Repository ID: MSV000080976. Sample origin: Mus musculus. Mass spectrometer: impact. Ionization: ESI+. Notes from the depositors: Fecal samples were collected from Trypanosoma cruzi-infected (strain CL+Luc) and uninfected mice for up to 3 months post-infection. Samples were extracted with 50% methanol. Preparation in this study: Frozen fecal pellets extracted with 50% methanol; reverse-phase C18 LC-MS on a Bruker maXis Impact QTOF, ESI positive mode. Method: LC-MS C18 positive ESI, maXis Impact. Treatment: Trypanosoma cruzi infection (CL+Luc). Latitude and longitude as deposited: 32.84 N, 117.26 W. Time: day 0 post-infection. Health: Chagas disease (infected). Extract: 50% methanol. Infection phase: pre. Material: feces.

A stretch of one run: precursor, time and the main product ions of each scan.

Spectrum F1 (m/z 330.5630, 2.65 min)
86.1021 / 10
116.0539 / 16
130.0900 / 11
134.0644 / 39
144.0481 / 45
148.0433 / 15
162.0586 / 999
163.0621 / 91
174.0258 / 21
184.0103 / 11
190.0538 / 45
192.0365 / 45
200.0047 / 15
202.0210 / 79
208.0633 / 61
210.0469 / 79
217.1215 / 11
218.0147 / 24
220.0312 / 104
228.0568 / 49
229.1567 / 11
236.0263 / 33
238.0412 / 127
239.0454 / 15
246.0097 / 76
254.0361 / 70
256.0518 / 127
257.0555 / 11
264.0208 / 187
265.0244 / 21
268.1933 / 14
282.0309 / 378
283.0345 / 35
300.0415 / 64

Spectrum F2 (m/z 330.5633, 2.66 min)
86.1024 / 10
116.0544 / 16
130.0904 / 12
134.0638 / 34
144.0482 / 39
148.0436 / 18
162.0589 / 999
163.0621 / 94
174.0260 / 27
184.0099 / 12
190.0531 / 45
192.0364 / 44
200.0054 / 12
202.0208 / 83
208.0638 / 63
210.0474 / 71
218.0164 / 16
220.0311 / 96
228.0574 / 53
229.1584 / 12
236.0264 / 36
238.0416 / 140
239.0460 / 13
246.0103 / 75
254.0356 / 56
256.0522 / 119
257.0553 / 12
264.0213 / 182
265.0243 / 20
282.0311 / 350
283.0349 / 32
300.0417 / 63

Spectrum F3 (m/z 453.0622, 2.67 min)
70.0707 / 40
84.0844 / 30
86.1019 / 43
110.0750 / 118
120.0849 / 87
129.1066 / 79
136.0807 / 51
147.1163 / 35
156.0810 / 38
162.0587 / 357
163.0635 / 60
164.1223 / 67
190.0545 / 54
202.0210 / 72
208.0646 / 66
209.1425 / 216
210.0469 / 63
215.1421 / 50
220.0314 / 92
228.0581 / 46
230.0426 / 41
237.1360 / 103
238.0421 / 93
243.1206 / 35
244.1321 / 48
246.0127 / 216
247.0157 / 35
256.0515 / 118
264.0205 / 490
265.0248 / 49
273.0270 / 42
282.0319 / 999
283.0332 / 119
300.0398 / 193
411.0797 / 31
453.0631 / 114

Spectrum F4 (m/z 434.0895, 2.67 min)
86.1021 / 15
110.0758 / 15
116.0752 / 27
162.0590 / 566
163.0621 / 58
190.0538 / 86
202.0209 / 20
208.0635 / 154
209.0677 / 23
220.0311 / 19
229.1576 / 37
230.0455 / 999
231.0486 / 58
236.0421 / 13
238.0414 / 25
246.0103 / 59
248.0558 / 10
256.0512 / 30
264.0211 / 151
265.0246 / 21
282.0313 / 303
283.0350 / 44
300.0412 / 48

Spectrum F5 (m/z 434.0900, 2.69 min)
86.1018 / 14
116.0754 / 19
162.0590 / 534
163.0613 / 59
190.0535 / 84
191.0577 / 12
202.0212 / 14
208.0640 / 130
209.0661 / 17
220.0312 / 16
229.1581 / 34
230.0457 / 999
231.0490 / 56
236.0390 / 11
238.0416 / 20
246.0105 / 56
256.0522 / 27
264.0207 / 141
265.0260 / 16
282.0316 / 294
283.0347 / 34
300.0421 / 47

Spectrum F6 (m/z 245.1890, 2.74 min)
69.0763 / 77
70.0707 / 13
84.0862 / 24
86.1018 / 999
87.1048 / 34
116.0536 / 38
120.0857 / 14
130.0929 / 10
132.1064 / 26
134.0643 / 42
136.0801 / 11
144.0488 / 73
148.0439 / 13
162.0590 / 481
163.0632 / 22
172.0105 / 17
174.0267 / 29
175.1212 / 11
184.0113 / 22
190.0204 / 12
192.0360 / 51
200.0063 / 18
202.0202 / 62
208.0323 / 18
210.0464 / 98
218.0156 / 20
220.0313 / 63
226.0408 / 18
228.0572 / 59
236.0265 / 43
238.0420 / 104

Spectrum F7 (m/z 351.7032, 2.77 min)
70.0713 / 169
72.0871 / 252
84.0863 / 103
86.1024 / 140
98.0646 / 63
110.0757 / 999
116.0751 / 133
120.0861 / 147
122.0745 / 52
129.1063 / 97
130.0915 / 126
136.0799 / 105
146.0637 / 138
147.1170 / 60
155.0850 / 59
156.0816 / 182
158.0965 / 73
159.1160 / 83
162.0596 / 201
162.1072 / 84
165.1056 / 57
167.0953 / 199
171.1542 / 217
175.1235 / 85
188.0756 / 60
195.0909 / 138
195.1128 / 65
213.1026 / 103
235.1211 / 129
252.1371 / 83
253.1316 / 99
264.1474 / 167
282.0316 / 68
292.1440 / 265
310.1558 / 129
336.1907 / 66

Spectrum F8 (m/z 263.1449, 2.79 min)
61.0190 / 39
70.0724 / 43
72.0861 / 119
84.0864 / 75
86.1024 / 119
91.0590 / 142
103.0585 / 152
104.0573 / 137
110.0764 / 161
113.1133 / 57
116.0745 / 77
120.0851 / 999
121.0887 / 60
130.0716 / 65
130.0905 / 59
132.1058 / 38
136.0791 / 71
145.0333 / 69
146.0654 / 46
147.1178 / 36
157.0794 / 40
158.0644 / 42
162.0587 / 50
166.0903 / 63
169.1373 / 32
170.0636 / 138
175.0915 / 97
177.0592 / 103
188.0744 / 40
192.0373 / 37
202.0208 / 41
203.0842 / 41
210.0496 / 40
215.1418 / 57
220.0329 / 43
254.0361 / 34

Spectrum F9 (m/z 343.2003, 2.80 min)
70.0719 / 255
72.0868 / 122
84.0859 / 125
86.1018 / 999
87.0604 / 88
98.0292 / 141
110.0763 / 300
110.1005 / 69
116.0745 / 356
120.0847 / 97
127.0911 / 104
129.1066 / 150
130.0922 / 121
136.0806 / 227
138.0953 / 181
141.1061 / 569
143.1225 / 103
147.1162 / 146
155.1215 / 772
156.0813 / 60
159.0951 / 60
162.0599 / 110
166.0644 / 69
166.0899 / 91
183.1162 / 447
184.1198 / 80
185.0975 / 75
199.1850 / 97
200.1431 / 898
201.1284 / 119
212.1299 / 67
229.1575 / 191
300.0163 / 83
328.0082 / 78
341.1576 / 85
341.2108 / 104

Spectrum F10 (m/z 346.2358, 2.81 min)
70.0708 / 131
72.0871 / 438
84.0865 / 187
86.1016 / 999
87.0593 / 82
98.0282 / 134
110.0766 / 223
116.0750 / 241
120.0858 / 99
127.0899 / 121
129.1070 / 207
130.0911 / 189
133.0376 / 88
136.0797 / 149
138.0960 / 133
141.1064 / 322
143.1211 / 83
147.1162 / 186
150.0625 / 191
155.1220 / 425
156.1242 / 87
159.0946 / 96
162.0592 / 195
171.1532 / 344
183.1172 / 228
184.1146 / 84
185.0965 / 129
186.1280 / 103
199.1837 / 252
200.1436 / 271
201.1265 / 210
229.1591 / 89
262.1421 / 152
300.0150 / 92
328.0063 / 174
329.1158 / 97

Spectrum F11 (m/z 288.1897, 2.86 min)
70.0708 / 251
72.0868 / 323
84.0861 / 94
86.1016 / 812
87.1047 / 35
103.0593 / 51
110.0755 / 81
112.0894 / 38
115.0909 / 24
116.0749 / 823
117.0776 / 33
120.0852 / 566
121.0863 / 51
127.0902 / 117
129.1064 / 635
130.0708 / 24
130.0915 / 49
132.0861 / 27
132.1045 / 56
136.0800 / 28
140.0876 / 40
143.1222 / 999
144.1240 / 76
147.1161 / 63
155.0845 / 70
156.0842 / 40
157.0978 / 41
158.0961 / 95
171.1169 / 32
175.1222 / 121
215.1152 / 65
217.1094 / 58
238.0414 / 33
255.1485 / 116
272.1732 / 46
282.0314 / 31

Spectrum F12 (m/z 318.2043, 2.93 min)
70.0712 / 73
72.0866 / 228
84.0858 / 65
86.1016 / 426
87.0608 / 54
102.0958 / 208
110.0748 / 78
112.0905 / 38
114.0960 / 149
116.0746 / 165
120.0849 / 112
123.1212 / 77
128.1109 / 90
129.1068 / 51
130.0906 / 38
136.0804 / 46
143.1222 / 66
147.1172 / 29
150.0941 / 44
157.1121 / 30
159.1166 / 999
160.1188 / 66
170.0638 / 28
173.0978 / 56
173.1318 / 594
174.1333 / 38
180.1057 / 39
185.1040 / 31
187.1095 / 35
203.1389 / 31
211.1591 / 42
231.0818 / 31
231.1737 / 35
239.1529 / 150
277.1320 / 85
316.2148 / 35

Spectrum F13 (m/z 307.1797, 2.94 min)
70.0707 / 999
71.0745 / 85
72.0858 / 118
84.0482 / 77
84.0854 / 216
86.0649 / 88
86.1015 / 534
95.0660 / 81
110.0767 / 556
112.0913 / 743
116.0756 / 198
120.0832 / 106
129.1060 / 218
130.0692 / 143
130.0914 / 307
132.0840 / 110
136.0803 / 154
137.0638 / 313
143.1228 / 88
146.0633 / 105
147.1171 / 167
156.0801 / 161
158.0964 / 112
159.0906 / 130
162.0582 / 157
170.0614 / 125
175.1224 / 409
188.0743 / 134
203.0361 / 108
221.0496 / 96
255.1471 / 100
264.1732 / 107
264.2058 / 91
272.1740 / 341
305.1588 / 93
307.1765 / 185

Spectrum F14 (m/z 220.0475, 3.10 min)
84.0869 / 61
91.0587 / 41
104.0516 / 38
107.0531 / 98
110.0765 / 83
118.0697 / 93
119.0802 / 45
120.0842 / 116
128.0541 / 490
129.0549 / 62
130.0683 / 136
132.0494 / 174
142.0702 / 42
144.0462 / 42
146.0643 / 999
147.0670 / 179
148.0752 / 45
151.9800 / 40
156.0589 / 91
158.0675 / 47
160.0294 / 51
162.0600 / 47
174.0232 / 82
174.0567 / 42
184.0108 / 150
186.0295 / 73
192.0398 / 80
202.0212 / 359
204.0376 / 40

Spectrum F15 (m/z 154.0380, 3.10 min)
102.0515 / 128
104.0518 / 54
117.0598 / 104
128.0543 / 679
129.0618 / 999
130.0689 / 245
132.0486 / 311
133.0567 / 137
144.0495 / 101
145.0538 / 80
146.0642 / 429

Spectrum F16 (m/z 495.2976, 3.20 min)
84.0862 / 22
98.1014 / 16
100.0804 / 36
112.1164 / 69
113.0755 / 10
129.1428 / 45
155.1218 / 101
156.1252 / 10
169.1368 / 15
171.1526 / 21
212.1780 / 12
213.0942 / 21
225.0939 / 72
226.0969 / 12
229.2054 / 28
253.0887 / 35
271.0990 / 27
324.1621 / 22
350.1773 / 49
351.1793 / 15
367.2023 / 11
368.1887 / 18
369.1863 / 15
407.2364 / 8
421.2136 / 107
422.2176 / 33
423.2264 / 11
438.2404 / 18
452.2557 / 89
453.2593 / 29
466.2717 / 280
467.2748 / 95
468.2778 / 14
478.2715 / 119
479.2743 / 45
495.2978 / 999

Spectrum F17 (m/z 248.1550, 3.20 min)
84.0861 / 132
91.0589 / 80
103.0592 / 61
104.0664 / 48
105.0487 / 25
107.0536 / 143
110.1015 / 26
112.1167 / 247
113.0753 / 120
119.0534 / 84
120.0621 / 79
121.0685 / 20
129.1424 / 48
131.0538 / 113
141.0749 / 19
147.0470 / 22
154.0818 / 30
155.1216 / 590
156.1246 / 41
163.0427 / 37
169.1053 / 19
178.0806 / 39
179.0880 / 58
181.0681 / 35
182.0750 / 75
197.0638 / 22
197.0988 / 52
197.1315 / 30
207.0833 / 51
210.0700 / 121
211.0768 / 54
212.1785 / 31
225.0940 / 999
226.0968 / 133
229.2050 / 46
239.1098 / 19

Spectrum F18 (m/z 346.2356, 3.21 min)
70.0712 / 17
72.0867 / 17
74.0653 / 50
84.0495 / 26
84.0863 / 30
86.1024 / 336
87.1056 / 15
91.0593 / 20
101.0753 / 104
102.0593 / 17
110.0751 / 125
120.0845 / 61
124.1159 / 40
126.0950 / 19
126.1323 / 16
129.1071 / 33
130.0688 / 16
130.0911 / 32
136.0804 / 31
142.1266 / 155
143.1234 / 86
146.0650 / 14
147.1190 / 30
156.0810 / 94
159.0943 / 19
169.1383 / 49
173.0972 / 18
187.1476 / 999
188.1497 / 79
197.1320 / 18
207.0943 / 15
215.1439 / 28
235.1243 / 21
245.1866 / 19
253.1316 / 24
344.1958 / 17

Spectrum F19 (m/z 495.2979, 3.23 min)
84.0864 / 22
98.1013 / 12
100.0805 / 39
112.1166 / 72
113.0756 / 11
129.1426 / 46
155.1217 / 108
156.1249 / 9
169.1373 / 15
171.1533 / 18
212.1789 / 13
213.0939 / 22
225.0940 / 79
226.0981 / 12
229.2052 / 28
253.0884 / 37
271.0990 / 27
324.1615 / 23
350.1772 / 52
351.1805 / 14
367.2034 / 10
368.1894 / 18
369.1855 / 12
407.2346 / 10
421.2138 / 111
422.2175 / 35
423.2248 / 10
438.2411 / 18
452.2560 / 89
453.2596 / 29
466.2716 / 294
467.2749 / 97
468.2774 / 13
478.2717 / 121
479.2751 / 44
495.2980 / 999

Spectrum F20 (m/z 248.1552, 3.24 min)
84.0863 / 122
91.0596 / 88
101.0760 / 25
103.0585 / 61
104.0664 / 55
105.0484 / 23
107.0539 / 120
110.1010 / 32
112.1169 / 226
113.0754 / 120
119.0534 / 70
120.0613 / 81
121.0684 / 27
129.1432 / 38
131.0532 / 122
135.0488 / 22
147.0478 / 24
153.1067 / 24
154.0816 / 43
155.1221 / 590
156.1259 / 42
163.0434 / 40
178.0811 / 38
179.0893 / 67
181.0675 / 28
182.0763 / 80
197.0635 / 29
197.1002 / 43
197.1320 / 22
207.0829 / 62
210.0709 / 144
211.0765 / 47
225.0942 / 999
226.0977 / 127
229.2069 / 32
239.1095 / 22

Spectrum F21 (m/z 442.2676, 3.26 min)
70.0710 / 82
72.0868 / 66
84.0847 / 25
86.1017 / 197
110.0750 / 70
116.0742 / 154
120.0848 / 114
127.0922 / 38
129.1067 / 48
132.1061 / 25
136.0788 / 64
141.1064 / 156
143.1202 / 25
147.1166 / 35
155.0858 / 55
155.1221 / 189
159.0961 / 54
169.1006 / 42
171.1538 / 25
183.1167 / 167
184.1203 / 26
185.1681 / 43
186.1272 / 103
187.1488 / 29
197.1320 / 34
199.1840 / 36
200.1429 / 999
201.1457 / 116
213.0926 / 26
214.1223 / 58
215.1421 / 210
228.1379 / 310
229.1566 / 216
243.1370 / 49
268.1663 / 32
327.2055 / 56

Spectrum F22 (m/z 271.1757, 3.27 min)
84.0862 / 178
86.1031 / 44
103.0589 / 66
107.0537 / 999
108.0569 / 104
110.0752 / 50
112.1166 / 360
113.0748 / 118
119.0536 / 54
120.0851 / 44
121.0696 / 183
129.1428 / 87
132.0622 / 39
133.0679 / 46
134.0775 / 49
135.0481 / 194
148.0558 / 68
149.0632 / 76
150.0713 / 557
151.0763 / 98
155.1217 / 608
156.1243 / 54
163.0791 / 225
165.0951 / 244
187.0364 / 42
191.0738 / 468
192.0775 / 55
197.1317 / 48
205.0202 / 71
206.1206 / 125
209.0415 / 39
211.0380 / 62
212.1783 / 46
223.0302 / 114
229.2049 / 55
241.0404 / 92

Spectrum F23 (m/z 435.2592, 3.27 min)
70.0714 / 304
72.0870 / 241
84.0868 / 179
86.1015 / 999
110.0760 / 443
116.0739 / 142
120.0857 / 949
121.0883 / 140
129.1067 / 671
130.0708 / 163
130.0899 / 212
132.1053 / 174
136.0800 / 550
141.1056 / 223
143.1216 / 188
147.1160 / 218
155.1219 / 161
156.0795 / 181
159.0961 / 318
173.1309 / 359
175.1208 / 166
185.1685 / 341
187.1116 / 142
199.1112 / 375
200.1408 / 142
201.1264 / 186
204.1377 / 234
215.1432 / 398
226.1206 / 175
227.1061 / 406
241.0418 / 184
267.0918 / 202
285.1015 / 411
303.1142 / 392
318.1790 / 278
433.2769 / 160

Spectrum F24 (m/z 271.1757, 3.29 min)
84.0862 / 196
86.1018 / 52
91.0600 / 50
103.0597 / 57
105.0478 / 49
105.0746 / 43
107.0537 / 999
108.0565 / 63
110.0753 / 98
112.1164 / 366
113.0753 / 112
113.1193 / 49
120.0853 / 87
121.0692 / 169
122.0741 / 49
129.1433 / 86
134.0755 / 53
135.0480 / 141
148.0555 / 92
149.0634 / 54
150.0715 / 589
151.0766 / 72
155.1218 / 518
156.1252 / 52
163.0794 / 226
164.0842 / 50
165.0945 / 239
187.0386 / 58
191.0739 / 370
197.1309 / 42
205.0195 / 56
206.1212 / 120
211.0377 / 73
223.0311 / 87
229.2052 / 48
241.0419 / 77

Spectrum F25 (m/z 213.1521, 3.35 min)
67.0584 / 21
69.0746 / 18
79.0605 / 192
81.0735 / 57
83.0554 / 52
84.9652 / 28
91.0595 / 123
93.0747 / 434
95.0519 / 49
95.0903 / 39
97.0697 / 38
103.0597 / 17
105.0490 / 61
105.0755 / 82
107.0899 / 197
108.0927 / 22
109.0703 / 28
111.0858 / 16
119.0905 / 27
121.0704 / 38
121.1030 / 23
125.0638 / 43
131.0897 / 33
133.1060 / 211
135.0879 / 18
135.1211 / 999
136.1244 / 67
139.0799 / 19
147.1186 / 28
149.1004 / 25
149.1371 / 88
151.1145 / 64
153.1330 / 31
159.1184 / 18
167.0682 / 19
195.0947 / 36

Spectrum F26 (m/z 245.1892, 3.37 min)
72.0873 / 207
79.0610 / 81
84.0878 / 94
86.1016 / 537
91.0593 / 263
93.0755 / 52
105.0745 / 91
107.0914 / 78
109.1065 / 130
110.0748 / 95
112.1179 / 83
117.0737 / 95
118.0464 / 81
119.0546 / 100
119.0900 / 999
120.0901 / 86
125.0648 / 64
130.0687 / 64
133.1048 / 386
135.0846 / 74
135.1223 / 71
137.1003 / 771
146.0431 / 92
146.0647 / 69
146.1216 / 207
147.0843 / 110
155.0697 / 58
155.1227 / 149
161.1005 / 249
162.0597 / 51
165.0947 / 227
166.0970 / 53
179.1115 / 228
218.0165 / 64
225.0946 / 129
228.0514 / 145

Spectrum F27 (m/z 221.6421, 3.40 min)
72.0872 / 16
92.0541 / 17
100.0807 / 22
105.0485 / 27
106.0703 / 11
107.0539 / 682
108.0565 / 39
116.0540 / 79
121.0693 / 31
134.0643 / 121
135.0676 / 11
144.0486 / 209
145.0509 / 15
148.0433 / 65
149.0629 / 17
162.0589 / 999
163.0628 / 94
206.1203 / 150

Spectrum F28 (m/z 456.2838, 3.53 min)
70.0709 / 235
72.0870 / 173
86.1018 / 593
107.0528 / 104
110.0763 / 194
116.0763 / 104
120.0851 / 230
129.1069 / 104
136.0799 / 267
141.1058 / 242
147.0483 / 107
155.1219 / 311
183.1173 / 267
183.1527 / 128
185.1689 / 119
186.1267 / 177
200.1429 / 981
201.0589 / 109
201.1283 / 325
206.1195 / 125
214.0530 / 131
214.1207 / 125
220.1358 / 172
228.1372 / 352
229.1233 / 160
229.1575 / 999
230.1616 / 170
246.0795 / 220
259.0998 / 183
288.1258 / 139
291.2088 / 175
292.2081 / 106
323.0934 / 187
422.1633 / 139
439.1891 / 207
456.2874 / 241

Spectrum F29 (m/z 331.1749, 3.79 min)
86.1011 / 28
91.0592 / 18
109.1064 / 24
110.0756 / 35
120.0862 / 43
131.0896 / 26
137.1004 / 83
144.0825 / 18
145.1050 / 24
147.0836 / 17
147.1216 / 17
155.0912 / 22
157.1058 / 29
159.1201 / 22
161.0984 / 18
169.1046 / 27
171.1209 / 36
183.1161 / 20
187.1117 / 17
195.1231 / 18
205.1295 / 21
211.1502 / 30
223.1517 / 24
241.1996 / 57
243.0897 / 21
251.1822 / 51
257.1965 / 24
259.1544 / 999
259.2048 / 40
260.1576 / 66
269.1948 / 113
270.1946 / 18
287.2053 / 83
297.1877 / 21
315.2001 / 24
331.1749 / 792

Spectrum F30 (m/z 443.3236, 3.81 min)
70.0709 / 268
72.0867 / 215
86.1019 / 981
107.0540 / 134
110.0767 / 214
116.0769 / 100
120.0853 / 668
129.1073 / 104
130.0574 / 105
132.1066 / 143
136.0796 / 999
137.0820 / 104
159.0949 / 323
169.1376 / 603
171.1529 / 418
173.1320 / 408
183.1526 / 266
185.1683 / 997
186.1742 / 100
197.1317 / 313
199.1471 / 189
199.1847 / 105
201.1299 / 118
205.1358 / 101
206.1194 / 316
211.1473 / 294
213.1631 / 403
215.1420 / 122
216.1159 / 98
227.1806 / 103
229.1582 / 453
231.1737 / 313
245.1867 / 196
249.1646 / 168
328.2218 / 244
441.2141 / 139

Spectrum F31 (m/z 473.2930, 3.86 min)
70.0714 / 114
86.1016 / 654
110.0739 / 108
116.0749 / 380
120.0852 / 753
129.1068 / 83
132.1075 / 72
136.0793 / 71
141.1058 / 102
143.1225 / 88
155.1214 / 182
157.1377 / 109
159.0940 / 144
166.0911 / 66
172.1186 / 70
183.1147 / 117
183.1543 / 79
185.1683 / 109
187.1476 / 999
199.1842 / 110
200.1432 / 639
201.1272 / 305
206.1195 / 329
207.1247 / 72
211.1476 / 75
213.1642 / 71
215.1419 / 339
217.1355 / 152
228.1356 / 211
229.1229 / 135
229.1560 / 221
233.1683 / 105
245.1880 / 126
263.1428 / 544
304.2060 / 65
322.2143 / 103

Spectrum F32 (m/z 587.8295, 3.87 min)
70.0709 / 207
86.1021 / 646
110.0750 / 333
116.0744 / 343
120.0851 / 539
129.1056 / 170
130.0691 / 154
136.0793 / 262
147.1169 / 262
159.0950 / 321
166.0539 / 824
171.1166 / 209
173.1313 / 200
181.0995 / 324
187.1127 / 167
187.1473 / 999
199.1135 / 160
200.1433 / 171
201.1278 / 275
213.0930 / 183
213.1262 / 166
215.1415 / 424
218.1036 / 234
228.1358 / 263
229.1185 / 232
229.1572 / 436
232.1480 / 237
263.1411 / 328
294.1853 / 174
295.1663 / 189
331.1898 / 331
344.1238 / 207
359.1820 / 172
457.2032 / 181
585.2950 / 526
586.2910 / 244

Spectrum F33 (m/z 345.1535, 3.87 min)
84.0852 / 75
86.1022 / 178
91.0579 / 93
95.0533 / 48
110.0774 / 157
112.1165 / 47
116.0736 / 49
120.0860 / 194
130.0625 / 53
137.0613 / 48
159.0917 / 47
161.1320 / 44
192.1068 / 44
193.0594 / 45
201.0691 / 46
203.0846 / 44
209.1069 / 48
214.1611 / 48
215.1262 / 53
230.0459 / 82
251.1521 / 47
263.0859 / 60
273.1322 / 737
274.1332 / 84
281.0874 / 114
283.1179 / 46
284.1111 / 44
287.1498 / 115
291.0777 / 79
295.1089 / 44
299.0997 / 85
309.0884 / 158
327.1011 / 175
328.1031 / 86
345.1534 / 999

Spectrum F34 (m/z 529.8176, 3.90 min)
70.0718 / 330
72.0873 / 153
86.1012 / 999
110.0763 / 549
116.0747 / 224
120.0847 / 729
130.0900 / 286
136.0797 / 426
143.1220 / 223
147.1170 / 295
155.0853 / 393
156.0808 / 227
159.0951 / 438
171.1169 / 228
173.1323 / 238
175.1232 / 147
183.1542 / 147
187.1477 / 210
199.1822 / 674
200.1409 / 204
201.1255 / 367
211.1447 / 193
215.1411 / 232
227.1792 / 416
228.1346 / 143
229.1556 / 351
263.1450 / 188
302.1549 / 280
381.2163 / 234
381.7215 / 151
431.1914 / 148
450.2943 / 410
502.2326 / 151
526.1999 / 235
527.2029 / 569
528.2041 / 205

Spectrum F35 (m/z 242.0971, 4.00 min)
81.0761 / 51
94.0451 / 37
107.0534 / 41
110.0767 / 90
119.0902 / 74
122.0416 / 197
123.0489 / 42
137.0632 / 999
138.0662 / 58
141.0294 / 38
150.0709 / 40
158.0491 / 35
159.1165 / 45
160.0796 / 41
160.9951 / 253
169.0663 / 51
172.0867 / 63
174.0514 / 41
179.0054 / 270
180.0094 / 71
187.0789 / 39
197.0156 / 384
198.0211 / 41
198.0672 / 41
199.0674 / 34
209.0744 / 39
211.0341 / 59
211.0786 / 80
215.0246 / 219
216.0342 / 46
227.0980 / 37
228.0343 / 41
229.0423 / 53
229.0882 / 102
238.0149 / 62
239.0163 / 38

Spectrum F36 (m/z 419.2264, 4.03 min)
84.0878 / 35
86.1017 / 36
110.0767 / 18
120.0861 / 54
129.1047 / 19
130.0679 / 60
130.0892 / 19
132.0858 / 35
136.0787 / 24
143.1218 / 20
144.0827 / 19
147.1203 / 20
149.0648 / 19
156.0807 / 27
159.0954 / 151
167.0744 / 36
170.0644 / 27
177.0640 / 19
181.0532 / 35
183.1496 / 20
186.1306 / 28
188.0745 / 33
213.1402 / 24
239.1813 / 19
242.0987 / 18
251.1466 / 25
258.1651 / 21
289.1695 / 20
347.2058 / 999
348.2107 / 206
349.2107 / 33
361.2172 / 19
416.2651 / 20
417.2194 / 42
417.2784 / 18
419.2260 / 930

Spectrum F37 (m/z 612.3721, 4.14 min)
86.1010 / 72
120.0860 / 67
148.0090 / 82
157.1374 / 160
171.1170 / 77
185.1319 / 99
215.1445 / 66
227.1074 / 102
229.1580 / 122
242.1528 / 179
270.1853 / 91
333.0645 / 100
335.2388 / 104
337.2547 / 72
343.1674 / 160
344.1736 / 165
359.1633 / 185
360.1670 / 65
393.2420 / 190
411.2507 / 192
460.2536 / 158
462.2690 / 147
466.2364 / 999
467.2417 / 871
468.2490 / 442
469.2515 / 104
478.2637 / 248
479.2623 / 81
500.2467 / 90
518.2536 / 192
534.2198 / 102
536.2660 / 402
591.3179 / 288
592.3211 / 171
609.3259 / 92
610.3361 / 72

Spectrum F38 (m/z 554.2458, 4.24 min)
70.0707 / 18
86.1018 / 21
120.0844 / 11
126.0256 / 10
129.1078 / 9
159.0964 / 23
166.0910 / 9
169.1364 / 10
177.0582 / 13
183.1535 / 13
185.1705 / 9
197.1342 / 11
199.1828 / 9
211.1471 / 13
213.1643 / 19
215.1443 / 13
227.1798 / 15
229.1572 / 30
233.1660 / 13
279.1511 / 9
462.2786 / 10
479.2796 / 38
480.2828 / 17
500.2138 / 26
501.2186 / 17
518.1747 / 9
518.2259 / 80
519.2297 / 22
520.2379 / 10
536.2354 / 251
537.2379 / 83
538.2385 / 16
551.3036 / 80
552.2365 / 15
552.3085 / 29
554.2474 / 999

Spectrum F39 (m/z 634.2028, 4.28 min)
120.0843 / 17
136.0787 / 10
148.0074 / 11
159.0944 / 13
177.0573 / 16
263.1421 / 15
286.1810 / 10
345.1453 / 102
470.2297 / 12
500.2144 / 13
502.2626 / 11
518.2234 / 27
520.2703 / 31
521.2730 / 10
522.2468 / 38
534.2201 / 66
535.2180 / 18
536.2362 / 999
537.2396 / 356
538.2372 / 94
539.2337 / 23
540.2315 / 23
552.2302 / 10
554.2463 / 96
555.2485 / 32
556.2512 / 13

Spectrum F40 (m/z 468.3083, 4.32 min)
86.1023 / 75
95.0673 / 26
107.0901 / 30
109.1058 / 35
110.0754 / 661
111.0800 / 32
120.0870 / 45
133.1057 / 31
144.0845 / 29
147.1200 / 25
156.0808 / 999
157.0831 / 106
157.1377 / 57
159.0966 / 78
167.0754 / 25
170.0638 / 35
177.0561 / 32
180.1052 / 44
185.1343 / 27
187.0909 / 24
199.1790 / 24
217.1359 / 31
227.1526 / 23
239.1178 / 33
244.1702 / 47
245.1308 / 40
272.1774 / 40
342.1601 / 25
344.1730 / 40
420.2844 / 28
422.3045 / 162
423.3072 / 57
424.3205 / 38
466.2456 / 32
466.2960 / 62
468.3083 / 854
